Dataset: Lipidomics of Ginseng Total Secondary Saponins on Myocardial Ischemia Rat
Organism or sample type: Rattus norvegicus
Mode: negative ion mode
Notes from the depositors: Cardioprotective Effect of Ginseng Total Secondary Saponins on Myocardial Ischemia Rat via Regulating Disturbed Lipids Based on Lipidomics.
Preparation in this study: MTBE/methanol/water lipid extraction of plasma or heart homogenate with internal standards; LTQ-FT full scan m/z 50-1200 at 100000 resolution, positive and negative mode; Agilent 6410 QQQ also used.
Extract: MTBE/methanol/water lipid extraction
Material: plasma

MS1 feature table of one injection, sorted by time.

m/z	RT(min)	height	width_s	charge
949.673	3.48	4.6e3	10	-
837.590	4.55	1.8e3	8	-
724.506	4.83	1.8e3	23	-
837.591	5.04	1.9e3	10	-
837.591	5.23	1.6e3	4	-
724.507	5.35	1.6e3	20	-
949.672	5.35	1.5e3	7	-
724.506	6.19	2.0e3	33	-
724.507	6.74	2.0e3	24	-
512.300	6.76	2.2e3	7	-
949.673	6.78	1.6e3	21	-
713.476	6.96	1.8e3	5	-
580.288	6.99	3.3e3	4	-
949.674	7.12	1.6e3	9	-
949.673	7.34	1.6e3	10	-
544.269	7.41	7.2e3	5	-
830.502	7.45	3.2e3	7	-
633.322	7.49	4.9e3	5	-
594.303	7.56	3.2e3	4	-
476.279	7.56	2.9e3	4	-
742.500	7.56	2.1e3	14	-
552.310	7.61	5.3e3	5	-
602.303	7.61	3.4e3	3	-
554.303	7.63	7.0e3	8	-
565.325	7.63	5.7e3	5	-
564.308	7.63	4.7e3	4	-
1151.653	7.67	5.4e3	5	-
1155.665	7.67	3.6e3	4	-
588.444	7.67	1.5e3	4	-
588.491	7.67	7.9e2	4	-
578.302	7.69	7.2e3	10	1
837.592	7.69	5.9e3	22	-
694.289	7.69	3.8e3	8	-
677.497	7.69	2.8e3	4	-
724.306	7.69	1.5e3	10	-
1175.655	7.70	5.5e3	8	1
524.279	7.70	4.4e3	7	-
1097.636	7.70	2.9e3	5	-
588.082	7.70	1.3e3	9	3
588.061	7.70	1.1e3	8	-
1131.621	7.72	2.5e3	8	-
632.357	7.72	1.5e3	5	-
1043.614	7.76	6.4e3	5	-
995.614	7.76	5.4e3	8	-
600.390	7.76	4.0e3	20	-
939.644	7.76	2.2e3	8	-
904.576	7.78	3.0e3	16	-
829.559	7.78	2.4e3	19	-
551.261	7.80	3.4e3	4	-
828.571	7.80	1.3e3	15	-
996.617	7.81	3.9e3	8	-
971.613	7.81	2.3e3	8	-
828.555	7.83	4.6e3	21	-
792.495	7.83	2.3e3	14	-
991.602	7.83	2.0e3	7	-
540.390	7.83	1.6e3	7	-
1025.638	7.85	5.3e3	5	1
1052.657	7.85	4.4e3	5	-
670.289	7.87	4.7e3	7	-
676.306	7.87	3.3e3	8	-
584.357	7.87	2.7e3	4	-
480.303	7.87	1.7e3	7	-
791.491	7.89	4.5e3	15	-
590.347	7.90	6.2e3	5	-
554.326	7.90	2.2e3	3	-
614.332	7.92	4.5e3	7	1
948.617	7.92	3.6e3	8	-
1003.690	7.94	7.0e3	4	-
627.409	7.96	3.7e3	35	-
550.352	7.98	2.8e3	4	-
613.231	7.98	2.7e3	4	-
1017.617	8.03	3.9e3	7	1
522.284	8.05	4.8e3	8	-
532.299	8.05	2.0e3	12	-
608.292	8.05	1.1e3	10	-
1085.679	8.07	7.6e3	6	1
480.303	8.07	6.6e3	7	-
1025.636	8.07	6.1e3	12	1
517.840	8.07	2.9e3	6	2
1035.888	8.07	2.0e3	5	-
1035.380	8.07	1.9e3	5	3
1035.864	8.07	1.7e3	5	-
540.096	8.07	1.5e3	12	3
540.076	8.07	1.5e3	9	3
1036.250	8.09	1.4e3	7	3
530.302	8.10	6.4e3	14	-
1035.770	8.10	2.4e3	10	-
1035.439	8.10	9.7e2	7	3
539.966	8.10	9.2e2	7	-
540.113	8.10	8.8e2	6	-
539.991	8.10	8.2e2	7	-
624.292	8.12	2.2e3	10	-
584.357	8.14	4.2e3	11	-
670.288	8.14	3.4e3	14	-
540.199	8.14	1.4e3	11	-
540.149	8.14	1.3e3	11	-
1015.600	8.16	5.3e3	4	-
791.490	8.16	4.2e3	9	1
520.266	8.16	2.8e3	7	-
540.449	8.16	1.4e3	13	-
973.629	8.18	6.8e3	5	1
568.353	8.18	3.4e3	4	-
540.455	8.18	1.1e3	4	-
676.306	8.19	2.5e3	5	-
1072.610	8.23	6.8e3	5	1
666.060	8.23	3.4e3	9	-
966.663	8.25	2.6e3	9	-
510.280	8.27	3.2e3	9	-
639.246	8.28	3.4e3	8	-
594.266	8.28	2.9e3	8	-
567.248	8.28	2.1e3	8	-
509.271	8.30	4.3e3	10	-
509.318	8.30	2.0e3	8	-
509.234	8.30	8.5e2	7	-
1098.627	8.32	6.3e3	8	1
509.303	8.32	2.6e3	11	-
509.337	8.32	1.3e3	4	-
556.318	8.34	7.6e3	10	-
584.357	8.34	1.5e3	8	-
567.341	8.36	6.5e3	9	-
627.409	8.36	3.5e3	32	-
1155.687	8.36	3.0e3	4	-
696.305	8.36	3.0e3	7	-
939.644	8.36	2.0e3	20	-
828.555	8.38	5.9e3	13	1
600.390	8.38	4.7e3	11	-
742.500	8.38	3.5e3	20	-
558.315	8.38	2.7e3	4	-
1077.670	8.38	1.7e3	10	-
716.474	8.39	3.6e3	12	-
791.491	8.41	5.6e3	11	1
702.322	8.41	3.0e3	9	-
628.412	8.41	1.9e3	5	-
959.650	8.45	6.2e3	5	-
592.363	8.45	5.7e3	4	-
594.339	8.45	4.8e3	7	-
904.576	8.45	2.2e3	13	-
957.634	8.47	3.0e3	4	-
818.503	8.49	4.8e3	5	-
479.292	8.49	4.0e3	8	-
979.580	8.49	3.5e3	5	-
860.550	8.50	2.4e3	5	-
1017.709	8.50	1.7e3	8	-
540.322	8.58	1.7e3	7	-
987.647	8.59	1.7e3	12	-
571.337	8.61	3.5e3	4	-
660.350	8.65	2.7e3	7	-
564.332	8.67	1.7e3	13	-
620.355	8.70	4.0e3	4	-
550.352	8.72	2.9e3	4	-
949.673	8.72	2.4e3	35	-
609.361	8.79	1.6e3	5	-
580.363	8.85	6.2e3	7	-
652.324	8.90	3.5e3	7	-
1159.719	8.92	7.3e3	5	1
704.338	8.92	5.2e3	10	-
1108.721	8.92	4.6e3	4	-
560.331	8.92	3.7e3	5	-
627.409	8.92	3.6e3	16	-
1081.700	8.92	3.3e3	4	1
791.491	8.94	5.5e3	16	-
698.321	8.94	4.6e3	7	-
626.322	8.94	3.1e3	7	-
600.390	8.96	4.8e3	9	-
568.446	8.96	2.5e3	4	-
904.576	8.96	1.8e3	8	-
705.342	8.98	1.8e3	8	-
1003.676	9.07	4.8e3	9	-
698.320	9.09	4.6e3	10	-
653.341	9.09	3.1e3	4	-
626.321	9.09	2.6e3	7	-
652.324	9.10	3.3e3	9	-
569.376	9.12	4.6e3	6	-
594.378	9.12	4.3e3	7	-
508.332	9.12	4.0e3	6	-
545.873	9.12	2.5e3	5	-
838.594	9.12	2.0e3	11	-
568.088	9.12	1.6e3	7	-
568.682	9.12	1.2e3	6	-
568.042	9.12	1.2e3	5	-
677.497	9.14	3.8e3	6	-
568.034	9.14	1.5e3	7	2
568.598	9.14	1.2e3	5	-
568.075	9.14	1.1e3	4	-
1081.699	9.16	5.6e3	7	1
582.378	9.16	5.0e3	7	-
638.356	9.16	2.8e3	8	-
568.690	9.16	1.9e3	5	-
568.134	9.16	1.8e3	5	-
568.060	9.16	1.8e3	5	2
1092.588	9.16	1.4e3	6	3
568.789	9.16	1.3e3	5	-
568.664	9.16	1.3e3	5	-
568.472	9.18	3.7e3	6	-
568.480	9.18	3.1e3	6	-
1091.617	9.18	2.7e3	6	-
568.159	9.18	1.8e3	15	3
568.181	9.18	1.5e3	6	-
568.145	9.18	1.4e3	5	2
568.167	9.19	1.9e3	7	3
